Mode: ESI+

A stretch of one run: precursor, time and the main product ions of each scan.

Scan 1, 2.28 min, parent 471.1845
Peak m/z	Abund
86.0949	18
115.1121	16
137.0550	18
181.0524	25
204.0562	18
209.0842	16
221.1160	16
234.0848	40
243.0796	31
251.1256	20
274.1019	14
281.1352	17
283.1563	23
357.1586	15
416.1883	19
426.2232	19
455.1971	17
468.2485	184
469.1288	33
469.1690	55
469.2490	85
471.1837	1000

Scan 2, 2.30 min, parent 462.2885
Peak m/z	Abund
89.0577	110
133.0868	392
145.0877	202
151.0970	102
153.0101	99
155.0694	99
159.0754	110
177.1099	251
219.0868	94
251.1269	127
265.1412	304
266.1456	160
305.1006	99
307.1481	127
317.0582	94
405.2120	229
406.2076	94
445.2655	1000
446.2720	282
447.2750	127
460.6749	99
462.2829	110

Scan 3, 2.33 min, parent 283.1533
Peak m/z	Abund
107.0846	30
109.0355	32
133.0846	64
135.0774	39
146.1058	46
147.0780	29
151.0239	29
154.0542	30
157.0808	38
159.0812	43
170.0420	31
187.1133	39
206.0667	40
247.1421	32
251.0815	33
265.1434	83
265.1689	68
267.1776	115
267.2106	31
276.1056	48
281.1358	84
283.1514	1000

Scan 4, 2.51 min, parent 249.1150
Peak m/z	Abund
128.0596	42
129.0723	39
144.0579	44
145.0179	39
157.0654	56
159.0784	43
161.0663	106
161.0945	56
174.0766	39
183.0798	54
187.0742	66
188.0768	29
189.0450	58
189.0902	46
190.0518	32
190.0856	34
196.0862	31
204.0773	42
205.0919	60
227.1061	175
233.0740	70
249.1140	1000

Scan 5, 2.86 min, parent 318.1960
Peak m/z	Abund
80.0547	279
87.0412	44
89.0594	1000
99.0457	37
102.0676	249
107.0858	48
124.0797	243
125.0875	39
132.0835	36
133.0864	950
146.0957	205
155.0979	317
165.0539	89
167.0338	254
168.0386	66
168.1107	41
177.1110	394
178.1141	60
179.1094	45
199.1257	70
239.1495	37
318.1942	77

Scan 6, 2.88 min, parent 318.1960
Peak m/z	Abund
80.0538	224
86.0943	39
87.0417	87
89.0598	620
99.0463	44
102.0673	137
111.0699	64
123.0419	43
124.0809	258
133.0866	1000
147.0405	87
151.1016	60
155.1004	377
165.0463	39
167.0331	518
177.1128	272
209.0551	37
221.1386	99
242.0468	37
244.1015	46
302.1703	37
318.1989	66

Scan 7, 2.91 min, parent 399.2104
Peak m/z	Abund
133.0849	88
167.0704	180
181.0492	55
211.0948	681
212.0938	95
217.0847	361
227.0645	53
245.0974	65
247.1059	58
251.1240	57
293.0781	87
315.0866	101
330.1099	138
339.1228	84
351.1228	97
375.1953	51
383.1496	111
388.2173	105
396.7001	185
397.1708	69
397.2213	172
399.2094	1000

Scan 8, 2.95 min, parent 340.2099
Peak m/z	Abund
80.0545	111
89.0588	846
102.0689	368
111.0749	146
121.0683	108
124.0795	616
133.0851	1000
155.0986	692
161.1185	97
165.0742	100
177.1070	641
178.1189	192
181.0466	116
195.0760	97
199.0566	111
199.1211	351
207.0208	97
221.1387	105
248.1393	114
267.1590	119
311.1254	114
323.1146	92

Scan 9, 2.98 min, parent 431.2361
Peak m/z	Abund
99.0450	27
103.0421	21
123.0447	48
133.0829	44
167.0689	40
181.0452	32
232.0679	23
298.1739	20
371.2032	1000
372.2109	131
373.2159	25
402.2066	51
413.2760	34
429.1554	35
429.2201	33
429.7134	47
431.2400	119

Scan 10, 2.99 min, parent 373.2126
Peak m/z	Abund
89.0593	1000
102.0671	132
109.0992	154
124.0804	138
127.1128	61
133.0853	800
135.1183	156
137.1008	60
144.0771	579
153.0580	65
161.1269	53
166.0900	496
175.1479	72
177.1120	565
188.1026	332
193.1593	186
199.1269	149
210.1174	156
211.1694	709
212.1663	66
221.1360	103
250.0578	55

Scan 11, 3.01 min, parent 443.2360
Peak m/z	Abund
89.0603	37
133.0845	46
217.1049	14
233.0758	13
247.1379	16
269.1438	23
275.1402	13
291.1609	13
349.1829	34
361.1867	13
385.1810	18
393.2095	28
405.2132	15
407.2052	15
418.2150	13
432.2446	74
432.7502	54
437.2365	32
440.2291	72
440.7290	165
441.2342	53
443.2356	1000

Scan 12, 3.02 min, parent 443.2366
Peak m/z	Abund
89.0611	83
133.0854	86
187.0963	31
189.0477	22
207.0590	28
231.1150	25
275.1518	37
317.1646	24
349.2043	24
361.1841	28
385.1781	34
385.2035	25
393.2106	32
405.2079	29
432.2407	49
432.7473	92
437.2343	34
440.2297	61
440.7300	179
441.1813	44
441.2348	104
443.2358	1000

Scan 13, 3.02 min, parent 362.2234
Peak m/z	Abund
89.0609	1000
102.0513	97
102.0671	107
121.0671	114
133.0882	920
146.0930	100
155.0980	239
159.1007	142
161.1173	166
167.0751	235
177.0730	159
177.1136	505
181.0477	163
181.1338	142
183.1357	121
189.0843	111
195.1147	111
202.1335	156
265.1133	104
303.1517	107
309.1977	100
341.7069	180

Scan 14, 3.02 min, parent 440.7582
Peak m/z	Abund
89.0590	652
133.0840	494
145.0848	246
166.0894	283
177.1103	275
187.0988	219
275.1474	170
305.1480	172
313.1740	158
335.1835	222
349.1891	172
371.2344	164
388.2298	161
405.2029	290
410.2325	175
425.2407	222
432.2440	1000
432.7481	447
437.2410	240
438.2226	243
439.1754	199
439.2335	304

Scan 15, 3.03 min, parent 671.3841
Peak m/z	Abund
137.0591	17
145.0493	19
177.1068	15
181.0522	21
181.0807	15
184.0770	24
233.1502	17
251.1259	17
313.0963	15
327.1697	22
351.1743	31
367.1233	20
431.1392	20
491.2705	14
499.1864	15
628.3675	17
652.4122	15
668.4263	29
669.2043	16
669.3023	24
669.3571	32
671.3805	1000

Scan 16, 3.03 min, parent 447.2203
Peak m/z	Abund
89.0583	138
133.0686	93
151.0407	54
155.1012	64
190.0440	51
215.1476	75
223.1357	57
264.7995	48
270.1353	57
323.1109	48
349.1935	55
385.1788	71
385.2154	86
385.2524	48
401.2184	68
427.2074	54
444.7318	78
445.1103	111
445.1409	61
445.1715	61
445.2468	57
447.2180	1000

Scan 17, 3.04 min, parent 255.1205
Peak m/z	Abund
95.0822	78
121.1064	48
124.0067	48
124.0452	48
132.0890	71
137.0598	48
139.0744	68
155.1071	55
190.1339	57
195.0613	59
205.0549	53
209.1522	53
212.1443	55
219.0635	48
219.0987	62
229.0651	50
234.0832	57
235.1306	66
237.1754	62
239.0868	98
239.1530	59
255.1192	1000

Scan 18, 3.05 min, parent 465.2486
Peak m/z	Abund
89.0589	107
133.0845	98
145.0166	22
177.1095	25
189.0421	18
203.1079	25
247.1354	23
269.1404	18
291.1570	17
305.1561	31
349.1789	25
361.1830	16
393.2092	27
405.2101	24
437.2349	42
449.2325	23
454.2592	129
454.7645	40
462.2407	264
462.7427	201
463.2439	82
465.2481	1000

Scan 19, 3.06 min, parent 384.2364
Peak m/z	Abund
80.0548	311
89.0596	1000
102.0677	323
111.0733	76
124.0819	320
131.0662	42
133.0850	745
146.0956	102
155.0984	328
156.1036	50
165.0491	52
168.1089	68
175.0979	65
177.1107	534
190.1183	53
199.1242	240
221.1405	146
265.1638	61
309.0126	45
353.2372	50
382.1930	79
382.2293	52

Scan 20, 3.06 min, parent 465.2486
Peak m/z	Abund
89.0604	122
90.0650	20
133.0843	83
134.0913	19
181.0942	23
225.1317	20
269.1533	22
291.1668	33
375.2035	17
393.2112	30
395.1545	17
405.2037	25
437.2350	31
440.2249	20
454.2585	118
454.7590	25
455.2564	17
462.2412	178
462.7404	173
463.2415	65
463.7432	28
465.2491	1000

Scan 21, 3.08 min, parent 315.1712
Peak m/z	Abund
97.0663	40
105.0673	51
107.0488	1000
108.0537	88
121.0641	38
133.0646	645
134.0679	111
149.0577	50
149.0928	46
150.0629	40
151.0395	58
165.0892	31
177.1003	29
191.1084	100
199.0761	29
231.1146	31
239.1188	29
279.1328	59
297.1544	52
298.1374	32
298.1671	38
313.1783	31

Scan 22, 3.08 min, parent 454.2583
Peak m/z	Abund
89.0588	657
90.0622	80
101.0617	198
107.0465	91
133.0841	1000
172.0851	112
177.1126	168
189.1100	119
195.1208	101
239.1516	153
247.1327	104
268.1290	90
280.1721	127
296.1157	108
361.1719	80
393.2124	173
422.2359	119
437.2259	86
438.2420	138
449.2391	95
451.2246	99
452.2438	188

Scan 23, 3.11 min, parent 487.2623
Peak m/z	Abund
89.0608	92
133.0852	82
144.0774	17
255.1186	20
269.1464	22
275.1492	24
349.1815	34
361.1867	21
393.2093	21
405.2078	30
410.2346	16
429.2100	24
437.2314	43
449.2342	41
476.2720	124
476.7723	40
477.2803	26
481.2598	23
484.2528	264
484.7534	184
485.2582	84
487.2624	1000

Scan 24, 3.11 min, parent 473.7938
Peak m/z	Abund
87.0429	126
89.0590	928
133.0852	1000
177.1120	534
195.1214	131
203.1040	129
236.1411	186
239.1500	151
305.1462	125
313.1685	88
349.1756	166
350.1889	90
371.2244	113
393.2049	107
405.2087	117
415.2396	248
437.2311	275
465.2692	116
465.2903	119
465.7908	155
471.2468	94
472.2310	105

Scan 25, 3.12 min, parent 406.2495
Peak m/z	Abund
80.0554	132
87.0463	96
89.0596	627
90.0634	80
102.0675	371
111.0748	71
124.0798	228
133.0846	1000
134.0906	64
144.0781	61
146.0979	138
155.0985	400
163.1121	76
168.1055	66
177.1133	500
179.0673	66
181.0516	81
198.1209	69
199.1258	188
219.1364	60
221.1400	303
309.1894	63

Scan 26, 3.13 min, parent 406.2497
Peak m/z	Abund
89.0584	347
102.0690	146
124.0800	221
133.0873	1000
141.0897	102
155.0984	474
156.1077	99
165.1344	84
167.0710	117
168.1104	99
177.1146	343
204.0698	84
212.1308	94
213.1070	213
289.1621	89
314.0703	92
371.2245	89
375.1974	87
387.1691	134
389.1699	89
389.2184	104
390.1678	94

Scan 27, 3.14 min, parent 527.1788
Peak m/z	Abund
123.0792	106
137.0935	76
139.0398	77
149.0606	73
161.0970	67
165.0882	67
181.0491	1000
182.0549	252
185.0797	192
186.0830	57
189.0994	76
199.0607	89
279.1419	72
325.0953	96
337.1627	73
343.1012	148
465.2879	56
498.2735	56
524.3116	313
525.1945	122
525.2565	182
525.3173	194

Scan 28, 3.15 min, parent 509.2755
Peak m/z	Abund
89.0596	77
101.0604	21
133.0869	99
177.1115	43
181.0489	96
269.1451	22
305.1595	26
349.1795	30
393.2156	22
437.2386	29
449.2491	32
476.2664	28
481.2711	27
493.2671	32
498.2833	169
498.7861	74
506.2679	260
506.7714	144
507.2308	21
507.2699	77
507.7681	27
509.2759	1000

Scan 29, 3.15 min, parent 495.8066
Peak m/z	Abund
87.0447	78
89.0598	1000
133.0864	753
151.0388	212
153.0559	79
177.1141	270
181.0983	92
185.0822	99
188.1109	133
297.1450	224
298.1548	86
302.1816	76
305.1607	78
393.2135	157
415.2418	82
437.2323	106
459.2784	78
481.2569	172
487.2963	176
487.7960	81
493.2563	261
494.2599	138

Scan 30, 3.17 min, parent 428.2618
Peak m/z	Abund
80.0548	64
89.0605	838
90.0651	68
102.0678	195
113.0616	62
124.0807	332
131.0705	61
133.0864	1000
146.0936	116
155.0994	529
166.0875	88
168.1075	140
177.1126	491
185.1395	60
199.1247	102
221.1372	129
235.1281	60
239.0611	63
397.2225	89
426.2197	113
426.2552	72
428.2626	80

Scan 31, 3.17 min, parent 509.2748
Peak m/z	Abund
89.0591	133
133.0844	97
137.0951	39
177.1105	51
181.0468	63
219.1263	31
221.1380	24
233.0648	30
267.1130	33
291.1593	60
301.0959	26
366.1927	32
393.2052	27
481.2601	56
493.2572	27
498.2835	121
506.2672	345
506.7682	229
507.2010	35
507.2704	149
507.7717	40
509.2749	1000

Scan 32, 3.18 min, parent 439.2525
Peak m/z	Abund
80.0550	274
89.0585	467
102.0669	173
133.0853	1000
144.0814	202
155.0989	233
166.0888	521
177.1117	417
178.1184	136
188.1041	300
199.1252	151
210.1165	249
221.1376	562
222.1411	189
232.1324	243
237.1477	170
265.1702	246
357.0976	145
428.2664	132
428.7596	142
437.1712	132
437.2538	568

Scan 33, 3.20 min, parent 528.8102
Peak m/z	Abund
89.0604	766
133.0852	575
177.1130	440
207.0527	322
217.1053	149
233.0635	158
275.1467	269
305.1585	197
349.1840	144
393.2029	142
437.2357	186
481.2604	236
493.2718	210
509.3083	335
509.8125	256
520.2995	1000
520.8004	912
521.3070	195
525.2825	186
526.3018	192
527.2352	223
527.2649	190

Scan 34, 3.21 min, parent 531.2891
Peak m/z	Abund
89.0571	42
125.0587	39
133.0817	68
177.1181	48
181.1220	35
187.0898	38
203.1007	35
269.1472	37
305.1300	41
315.1210	33
335.1877	33
349.1820	51
393.2082	43
405.2099	63
449.2414	31
520.2975	125
520.7974	122
521.2997	42
528.2838	272
528.7816	160
529.2809	97
531.2886	1000

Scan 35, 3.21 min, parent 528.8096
Peak m/z	Abund
89.0604	930
133.0865	1000
173.0681	201
177.1102	442
205.0860	167
207.0531	204
217.1012	171
233.0657	242
283.1744	182
299.1453	260
357.1348	171
393.2146	223
437.2408	242
481.2602	175
493.2684	383
509.3111	487
509.8128	405
517.8250	372
520.2939	617
520.8018	573
521.2943	346
525.3062	175

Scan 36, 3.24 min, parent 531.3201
Peak m/z	Abund
89.0598	957
101.0583	145
133.0850	1000
134.0860	66
175.0914	91
177.1113	325
178.1156	73
219.1248	71
221.1425	90
236.1463	102
239.1438	64
258.1632	66
277.1669	83
283.1728	80
339.1858	90
371.2320	81
415.2543	106
459.2792	66
503.3090	73
528.2795	97
528.7771	69
529.2832	75

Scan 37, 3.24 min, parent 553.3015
Peak m/z	Abund
89.0578	74
133.0852	77
134.0903	21
144.0766	21
177.1050	18
184.0750	57
262.1122	19
278.1566	21
437.2409	38
467.2544	18
481.2787	26
494.2638	22
521.3275	16
525.2781	41
542.2585	23
542.3107	128
542.8094	113
550.2906	337
550.7923	147
551.2140	51
551.2946	143
553.3013	1000

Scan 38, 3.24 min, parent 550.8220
Peak m/z	Abund
89.0591	446
133.0845	768
177.1114	178
225.1169	230
259.1534	183
265.1664	125
299.1425	230
303.1448	211
350.1811	164
393.1949	180
489.2295	138
489.2658	345
531.3213	185
537.2866	164
539.8274	319
540.3354	144
542.3159	1000
542.8189	386
543.3106	486
548.3148	157
549.2597	462
549.2986	277

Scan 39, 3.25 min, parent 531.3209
Peak m/z	Abund
87.0451	76
89.0591	796
101.0590	180
131.0712	103
133.0855	1000
134.0890	86
141.0921	68
145.0848	126
177.1121	368
178.1121	89
183.1096	133
192.1185	156
221.1381	222
258.1564	89
259.1535	85
265.1618	89
277.1434	72
280.1707	69
371.2308	111
520.2933	78
529.2274	76
529.3116	83

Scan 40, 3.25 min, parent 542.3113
Peak m/z	Abund
87.0429	143
89.0601	993
101.0571	219
133.0845	1000
137.0606	173
171.0796	146
177.1120	422
184.0730	203
239.1592	179
326.1777	146
335.1847	206
337.1994	169
349.1451	153
379.2048	179
388.1422	146
480.5649	169
525.2903	252
531.3259	249
537.2824	153
539.2455	385
539.2930	203
542.3072	625

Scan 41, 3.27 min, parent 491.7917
Peak m/z	Abund
87.0476	305
89.0619	379
133.0858	1000
166.0880	621
168.0059	207
177.1124	339
189.1068	241
210.1145	385
232.1284	310
243.1228	218
254.1438	351
265.1729	264
266.0678	241
299.1466	207
425.1508	259
473.2930	236
483.2758	719
483.7883	552
489.2517	810
490.2035	287
490.2389	276
491.7926	420

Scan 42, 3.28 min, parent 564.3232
Peak m/z	Abund
89.0596	861
133.0872	1000
177.1128	449
195.0638	155
258.1560	205
291.1534	149
313.1743	178
327.1927	178
337.2007	211
349.1776	198
385.1529	182
419.2269	188
437.2459	218
459.2542	191
481.2683	195
524.3104	218
524.3434	330
553.8328	191
561.2871	178
562.2271	198
562.3388	162
564.3163	456

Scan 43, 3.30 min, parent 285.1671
Peak m/z	Abund
99.0815	75
109.1030	73
123.0813	81
127.0740	98
177.1114	84
196.0806	101
202.0834	98
209.1560	95
231.1499	75
235.1366	84
239.0231	70
250.1454	98
251.1641	112
253.1201	70
254.1100	73
258.1825	67
265.1345	89
265.2092	87
266.1628	92
267.1192	87
283.1561	120
285.1662	1000

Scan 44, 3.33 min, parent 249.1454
Peak m/z	Abund
81.0700	131
85.0648	89
106.0689	72
121.0671	82
138.9822	69
165.0494	98
171.0677	115
172.1263	98
177.0064	59
189.0779	85
196.0920	79
204.1735	72
213.0775	197
214.0828	105
219.0687	79
227.0925	98
228.1109	79
233.1521	131
239.1112	102
240.0607	82
249.1460	1000

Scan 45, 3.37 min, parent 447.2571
Peak m/z	Abund
99.0452	20
123.0720	13
133.0833	34
194.0771	18
197.0406	13
205.0979	20
215.1252	26
229.0748	19
249.1431	19
264.0025	13
277.1172	16
287.1430	25
293.1384	29
359.1886	15
393.2276	18
393.2648	14
429.2085	81
430.2146	23
445.1486	14
445.1734	17
445.2396	150
447.2543	1000

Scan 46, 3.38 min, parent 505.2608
Peak m/z	Abund
89.0599	23
125.0938	21
131.0849	22
133.1039	19
141.0546	17
187.0691	17
207.0602	18
223.1710	17
229.0801	18
233.0791	22
243.1218	22
245.1487	23
257.1329	19
285.1096	18
459.2573	21
462.2843	19
467.2923	23
496.2663	18
502.2952	18
503.2178	19
503.2428	30
505.2606	1000

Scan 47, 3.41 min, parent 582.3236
Peak m/z	Abund
89.0603	73
133.0835	63
144.0749	34
149.0616	42
166.0921	53
184.0729	329
209.0837	95
210.1154	70
276.1592	44
277.1201	37
298.1676	54
320.1845	36
339.1253	40
340.1266	41
571.3270	80
571.8253	75
572.3487	37
579.3134	170
579.8376	129
580.2607	60
580.3466	118
582.3214	1000

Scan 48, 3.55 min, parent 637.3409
Peak m/z	Abund
133.0855	115
177.1148	44
183.0633	31
184.0731	30
201.0416	22
203.0700	25
211.0558	39
221.1315	40
265.1783	30
321.1708	24
323.1555	23
385.1295	30
408.2522	25
443.1479	26
558.2461	23
591.3526	33
617.3474	32
618.3605	22
619.3248	26
634.3335	33
635.3251	123
637.3398	1000

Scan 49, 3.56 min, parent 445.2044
Peak m/z	Abund
89.0597	32
111.0871	23
117.0925	25
133.0876	54
141.1053	24
143.1100	21
144.0798	29
161.1333	35
166.0852	35
214.1585	23
223.1315	24
245.1229	22
247.1606	23
257.0986	25
273.1089	25
275.1055	109
276.1133	36
387.2230	59
402.2457	48
427.1803	55
443.2232	215
445.2052	1000

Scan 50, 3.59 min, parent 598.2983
Peak m/z	Abund
124.9973	60
167.1079	25
169.1178	24
181.0482	30
184.0737	1000
185.0764	48
187.1324	106
207.0614	24
216.1276	26
227.1753	23
278.1461	24
299.1016	37
310.1574	25
359.1398	23
366.0920	27
415.1265	24
579.3552	24
594.3237	25
595.2850	39
595.3449	137
596.3165	34
598.2983	844

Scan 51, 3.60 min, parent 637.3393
Peak m/z	Abund
87.0432	11
163.0788	12
177.1135	12
184.0701	15
185.0746	11
220.0888	11
249.0533	11
260.1599	12
299.1118	11
331.1958	11
347.1377	18
381.1549	12
406.2132	18
461.1401	13
525.2418	14
595.2007	12
633.8587	13
634.2570	12
634.3747	15
635.2540	15
635.3253	45
637.3397	1000

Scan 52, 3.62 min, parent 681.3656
Peak m/z	Abund
90.0663	19
137.0553	19
144.0734	15
152.0780	14
164.0425	14
167.0639	18
184.0773	15
199.1234	14
243.1537	16
296.1976	14
305.0909	15
321.1693	16
335.1867	19
378.1903	17
391.2414	18
493.2563	22
661.3312	19
661.3844	18
679.2284	25
679.3115	24
679.3817	27
681.3671	1000

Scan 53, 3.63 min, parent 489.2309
Peak m/z	Abund
89.0600	193
124.0780	42
133.0847	92
134.0879	28
144.0752	67
155.0995	34
166.0919	70
177.1113	126
188.1030	41
210.1181	52
219.1168	34
221.1257	37
232.1302	46
235.7955	63
239.1499	45
243.1556	34
276.1570	29
278.1586	28
431.2192	30
486.2369	33
487.2477	306
489.2332	1000

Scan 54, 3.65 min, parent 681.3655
Peak m/z	Abund
119.0552	11
121.0983	12
155.0753	14
166.0596	11
216.0992	15
337.1953	18
346.1635	11
351.2109	28
352.2164	15
364.1863	10
373.1548	10
377.2866	11
404.4948	12
413.0245	11
435.2060	12
493.2711	13
537.1475	14
661.3828	27
677.8759	11
679.2897	15
679.3478	36
681.3682	1000

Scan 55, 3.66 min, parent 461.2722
Peak m/z	Abund
125.0980	22
145.1025	21
147.0449	20
155.1038	39
163.1071	20
167.1133	20
169.0922	22
171.0985	39
177.1132	23
201.1140	26
226.1153	20
245.1347	20
253.1381	20
303.1095	20
311.1718	22
321.1071	20
403.1542	22
447.2351	35
458.2234	31
459.2226	81
459.3236	25
461.2718	1000

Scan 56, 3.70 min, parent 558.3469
Peak m/z	Abund
87.0463	41
89.0593	59
125.0964	39
137.0689	49
177.1170	41
197.1118	74
215.1266	1000
216.1319	98
241.1425	44
259.1550	170
303.1817	50
392.2383	40
503.3382	51
523.3075	390
524.3134	103
537.2946	47
541.3221	237
542.3246	104
547.9661	45
555.3074	40
556.3109	67
558.3508	591

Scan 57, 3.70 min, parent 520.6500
Peak m/z	Abund
80.0540	185
87.0454	57
89.0599	805
102.0672	242
124.0806	404
125.0980	61
133.0852	1000
146.0928	94
155.0993	453
166.0889	79
168.1070	70
175.0977	73
177.1140	548
199.1236	174
221.1392	227
265.1573	108
291.1615	71
335.1760	62
435.7392	52
501.2769	81
518.2687	89
518.7620	73

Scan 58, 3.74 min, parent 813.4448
Peak m/z	Abund
89.0588	10
145.0926	6
215.1292	21
216.1308	8
301.1193	6
304.1816	6
413.1702	6
413.2060	14
421.1772	5
427.1951	14
427.7534	6
429.1643	7
429.1873	6
625.3422	11
809.4422	10
809.4938	22
810.4562	7
810.4945	19
811.4086	9
811.4363	10
811.5026	11
813.4453	1000

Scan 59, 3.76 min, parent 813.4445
Peak m/z	Abund
89.0606	9
133.0849	13
149.0630	5
199.1270	6
215.1289	12
216.1286	6
217.0788	6
260.1509	8
413.2149	9
423.1800	6
425.2133	7
429.1826	6
497.2370	6
625.3340	10
751.3932	6
792.4637	9
809.4149	9
809.4948	35
810.4894	19
811.4168	12
811.4661	6
813.4456	1000

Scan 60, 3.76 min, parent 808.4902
Peak m/z	Abund
89.0616	129
133.0841	140
167.0740	82
177.1140	83
181.0441	80
215.1264	1000
216.1275	92
259.1503	237
303.1777	154
347.2051	79
359.1392	63
396.2122	65
421.2504	69
435.2516	65
611.2113	80
791.4673	183
792.4532	80
804.9854	60
805.3724	88
805.4210	89
806.3876	114
808.4913	664

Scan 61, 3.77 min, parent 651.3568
Peak m/z	Abund
133.0866	6
184.0723	21
215.1267	12
216.1314	7
273.1235	7
355.1220	6
365.2260	7
411.2315	7
438.2599	6
463.2507	11
479.2541	6
498.2571	6
519.2632	7
536.8980	6
613.3624	6
631.3821	8
647.3390	8
647.3887	8
648.2919	10
648.4085	17
649.3387	29
651.3567	1000

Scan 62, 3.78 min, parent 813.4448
Peak m/z	Abund
145.0840	12
211.0783	12
215.1246	13
216.1293	24
219.1285	15
260.1616	17
265.1592	15
359.1560	13
367.2031	13
425.2182	14
429.1729	15
450.7510	12
512.2378	12
625.3126	13
746.8473	15
792.4444	14
809.4350	29
810.4838	14
811.3185	14
811.4144	16
811.4776	26
813.4464	1000

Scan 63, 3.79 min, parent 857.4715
Peak m/z	Abund
177.1135	7
215.1296	17
303.1832	5
392.2339	7
413.2117	7
437.2298	5
567.3024	5
669.3712	8
819.0035	5
836.4945	14
853.5224	63
854.4518	7
854.5062	13
855.3254	8
855.4666	9
855.5365	7
857.4716	1000
